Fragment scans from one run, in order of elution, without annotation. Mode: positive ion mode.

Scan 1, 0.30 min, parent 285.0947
strong (>30%): 285.094 263.905
medium (5-30%): 240.918 139.087 258.894 239.089 90.977 122.062 281.920 261.913
weak (<5%): 263.880 157.027 217.108 216.102 123.093 200.929 80.949 213.077 240.097 218.938 230.902 158.031 155.071 167.936 85.102 268.927 89.061

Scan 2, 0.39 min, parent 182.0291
strong (>30%): 159.013 113.964
medium (5-30%): 131.974 130.982 116.966 144.997 160.013 159.969 156.997 141.958
weak (<5%): 161.009 158.017 90.948 80.946 175.008 154.981 131.954 155.974 145.998 141.002 144.961 117.966

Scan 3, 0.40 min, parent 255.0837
strong (>30%): 255.083
medium (5-30%): 213.924 84.961 87.045
weak (<5%): 183.914 140.069 103.076 89.061 195.139 128.952 232.934 231.935 201.925 133.087 120.854 125.131 80.915

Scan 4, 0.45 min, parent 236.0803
strong (>30%): 213.923 155.070 236.080 201.923
medium (5-30%): 183.912 203.939 231.934 173.083 169.933 163.030 214.089 87.045 219.936 111.045 214.925
weak (<5%): 101.061 84.961 229.077 185.930 193.099 181.040 90.978 89.060 119.003 181.064 217.109 207.056 128.039 83.086 174.085 194.168

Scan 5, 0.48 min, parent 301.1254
strong (>30%): 301.125
medium (5-30%): 155.072
weak (<5%): 214.799 234.110 206.892

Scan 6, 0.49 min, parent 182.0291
strong (>30%): 159.013 113.964 131.974
medium (5-30%): 130.982 159.969 116.966 141.959 144.997 160.013 156.998 90.948
weak (<5%): 161.009 158.978 155.974 176.981 158.017 80.945 132.959 177.957 131.954 175.008 154.981 100.112 97.969 108.959 132.978 117.966 114.966 148.977 105.034 145.998 83.086

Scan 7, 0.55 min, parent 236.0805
strong (>30%): 213.922
medium (5-30%): 201.923 236.081 183.912 155.070 203.939 231.937 169.933 219.933 163.030 214.926 214.089 173.083 111.045
weak (<5%): 84.961 193.099 89.061 87.045 229.078 218.948 217.110 174.087 195.914 83.050 90.978 105.071 83.901

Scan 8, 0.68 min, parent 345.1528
strong (>30%): 345.152
medium (5-30%): 155.072 322.867 173.083 232.930 181.957 281.738 195.186

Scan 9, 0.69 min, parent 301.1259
strong (>30%): 301.126 221.059 223.056
medium (5-30%): 186.093 185.085 222.065 204.034
weak (<5%): 206.032 155.072 113.122 138.034

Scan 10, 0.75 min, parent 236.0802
strong (>30%): 213.922 201.923
medium (5-30%): 203.938 183.912 236.080 155.072 231.937 169.935 173.081 163.030 219.933 214.926 185.930 193.100 214.088
weak (<5%): 90.978 177.056 84.961 231.913 217.109 129.056 181.040 87.045 179.108 157.072 159.068 89.061 101.061 170.188 83.087 111.082 149.072 150.063 83.050

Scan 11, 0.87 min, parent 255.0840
strong (>30%): 255.084 140.070
medium (5-30%): 213.926 200.921 232.933 84.961 231.935 89.061
weak (<5%): 188.094 250.941 228.916 133.087 195.139 214.926 218.933 220.763 203.942 103.076 155.976 145.062

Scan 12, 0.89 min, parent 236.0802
strong (>30%): 213.923
medium (5-30%): 183.912 201.926 236.081 155.070 203.938 169.933 231.933 219.933 185.931 163.030 173.083 214.927 214.088 177.057
weak (<5%): 193.099 217.110 111.045 84.961 159.035 195.915 87.045 179.109 229.077 193.942

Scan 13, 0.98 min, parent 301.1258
strong (>30%): 301.126
weak (<5%): 84.961 207.210 253.304 123.008 201.811

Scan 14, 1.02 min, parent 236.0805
strong (>30%): 213.923
medium (5-30%): 201.926 236.080 155.070 183.912 203.938 231.937 169.933 219.933 163.030 214.927 173.084 185.930
weak (<5%): 214.089 84.961 111.045 217.110 193.099 181.040 177.056 156.075 87.046 124.048 194.947 129.056 89.061 152.192 121.066 212.765 232.773

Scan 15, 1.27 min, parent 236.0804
strong (>30%): 213.922
medium (5-30%): 201.923 183.912 236.081 155.070 203.939 231.933 169.933 219.937 173.083 214.089
weak (<5%): 214.925 177.056 163.029 185.930 101.061 84.961 87.045 193.099 111.045 90.978 83.050 186.938 91.992 183.834 79.871 174.086

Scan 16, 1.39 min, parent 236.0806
strong (>30%): 213.922
medium (5-30%): 183.915 201.923 236.081 203.938 169.933 155.072 231.933 219.934 214.923 173.083 214.088 185.930 177.057 111.046 84.961 163.029
weak (<5%): 83.051 193.099 156.075 172.059 217.111 87.045 101.061 90.978 149.061 230.044 129.056 173.070 202.796 125.061

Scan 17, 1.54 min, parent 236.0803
strong (>30%): 213.922
medium (5-30%): 201.926 155.072 183.912 203.941 169.933 231.934 163.030 173.083 177.057 219.936 214.926
weak (<5%): 111.045 185.930 214.088 84.961 217.110 212.967 181.041 129.056 87.045 179.108 81.071 131.157

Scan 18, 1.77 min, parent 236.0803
strong (>30%): 213.922 201.923
medium (5-30%): 236.080 155.070 231.933 183.912 203.941 219.937 169.935 214.089 163.030 173.083 111.046 177.057 84.961
weak (<5%): 156.075 214.925 193.099 185.930 217.109 87.045 159.069 213.893 172.058 129.057 169.922 181.065 219.918 78.058 83.050

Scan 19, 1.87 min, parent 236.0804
strong (>30%): 213.922 236.081
medium (5-30%): 183.912 201.926 155.070 203.942 231.937 169.935 173.083 163.030 219.937 185.930 84.961
weak (<5%): 177.056 217.109 111.046 214.927 214.087 159.069 179.109 101.061 83.050 181.065 127.077 169.922 129.056 156.075 105.071 128.919 160.158 186.936 164.971

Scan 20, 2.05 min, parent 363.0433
strong (>30%): 353.059
medium (5-30%): 208.043 335.053 354.068 149.025 226.052 355.060 317.041
weak (<5%): 84.961 289.101

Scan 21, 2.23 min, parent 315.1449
strong (>30%): 139.086 122.060 156.011
medium (5-30%): 315.144 271.036 151.089 140.092 165.068
weak (<5%): 123.064 271.005 177.068 149.061 108.045 194.095 148.040 116.028 94.066 106.066 152.091 293.866 171.969 278.331 199.012 125.128 103.077

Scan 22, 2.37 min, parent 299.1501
strong (>30%): 123.092 151.086
medium (5-30%): 124.097 108.068 106.065
weak (<5%): 299.154 124.077 149.073 152.091

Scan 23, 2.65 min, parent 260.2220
strong (>30%): 260.222 155.070
medium (5-30%): 99.081 173.081 214.219 111.046 84.961 83.050 149.025
weak (<5%): 237.912 156.075 128.145 127.076 111.039 81.071 171.067 89.061 113.062 217.110 215.223 210.171

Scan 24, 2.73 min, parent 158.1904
strong (>30%): 158.190 125.003 128.951
medium (5-30%): 146.961 135.945 97.008 106.992 153.956 113.964 90.948 125.961 88.969 107.951 131.974
weak (<5%): 78.998 114.972 108.958 89.940 99.044 105.935 129.953 147.963 114.092 123.945 84.960 117.960 113.059

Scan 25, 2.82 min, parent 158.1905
strong (>30%): 158.190 125.003 128.951
medium (5-30%): 146.961 135.945 106.992 97.008 153.956 125.961 90.948 113.964 88.969 107.951
weak (<5%): 131.974 78.998 114.972 108.958 99.044 89.940 105.935 129.953 147.964 123.945 141.959 114.092 113.060 149.984

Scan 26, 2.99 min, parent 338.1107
strong (>30%): 338.111
medium (5-30%): 199.050 315.887
weak (<5%): 258.891 91.907 200.055 205.251 78.915

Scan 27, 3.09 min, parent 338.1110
strong (>30%): 338.110
medium (5-30%): 199.048
weak (<5%): 162.054 112.144 84.961

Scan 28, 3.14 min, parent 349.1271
strong (>30%): 349.127
medium (5-30%): 173.068
weak (<5%): 174.072 199.048

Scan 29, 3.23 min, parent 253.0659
strong (>30%): 140.070 232.928 250.943 84.961
medium (5-30%): 176.938 204.936 158.929 188.093 113.965 159.970 195.140 191.060 149.072 213.927 89.061 222.946 141.960 90.949
weak (<5%): 194.952 83.087 120.982 87.045 131.025 119.086 107.895 141.080

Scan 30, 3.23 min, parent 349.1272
strong (>30%): 349.127
medium (5-30%): 173.071
weak (<5%): 174.073 90.978 199.050 263.004 155.072 323.810

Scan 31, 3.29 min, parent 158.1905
strong (>30%): 158.190 125.003 128.951 146.961 135.945
medium (5-30%): 106.992 97.008 153.956 113.964 90.948 125.961 107.951 88.969 131.974 114.972 78.998
weak (<5%): 99.044 108.958 105.935 89.940 129.952 123.946 113.060 84.960 114.092 117.959 147.963 87.044 148.977 91.956

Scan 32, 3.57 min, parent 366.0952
strong (>30%): 366.095
medium (5-30%): 298.112 320.095 90.978
weak (<5%): 140.069 310.684 122.981 84.962

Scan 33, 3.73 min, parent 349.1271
strong (>30%): 349.126
medium (5-30%): 173.071 90.978
weak (<5%): 250.943 155.072 331.347

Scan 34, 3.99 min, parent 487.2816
strong (>30%): 130.159 312.123
medium (5-30%): 131.164 313.132
weak (<5%): 456.015 79.046 140.890 151.977

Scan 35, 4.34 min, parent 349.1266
strong (>30%): 349.127
medium (5-30%): 90.978
weak (<5%): 173.070 282.908 232.928 135.057

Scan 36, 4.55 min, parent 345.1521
strong (>30%): 345.152
medium (5-30%): 155.072 250.942 232.930 217.111 173.082 293.748
weak (<5%): 134.024

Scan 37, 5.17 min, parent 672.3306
strong (>30%): 268.096 286.107 314.138
medium (5-30%): 269.099 287.110 315.142 268.069
weak (<5%): 268.057 286.077 269.073 336.124

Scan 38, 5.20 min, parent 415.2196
strong (>30%): 102.092 268.096 286.107
medium (5-30%): 269.105 102.128 314.138 398.091 287.110 316.091 155.072
weak (<5%): 103.096 268.069 315.147 119.087 371.081 334.102 286.078 173.082 399.099 270.106 111.045 101.072 217.110

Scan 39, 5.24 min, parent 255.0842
strong (>30%): 144.175
medium (5-30%): 145.178 186.221
weak (<5%): 140.068

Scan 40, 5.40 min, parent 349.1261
strong (>30%): 349.126
medium (5-30%): 90.977 173.070 135.081
weak (<5%): 232.933 155.071 87.045 128.008 329.302 155.876 102.943 76.933

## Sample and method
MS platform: Q Exactive
Preparation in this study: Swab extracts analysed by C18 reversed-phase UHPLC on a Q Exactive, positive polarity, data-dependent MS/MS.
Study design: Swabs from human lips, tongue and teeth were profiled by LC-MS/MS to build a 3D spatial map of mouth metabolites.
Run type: standard
Method: C18 RP-UHPLC, Q Exactive, positive mode
Data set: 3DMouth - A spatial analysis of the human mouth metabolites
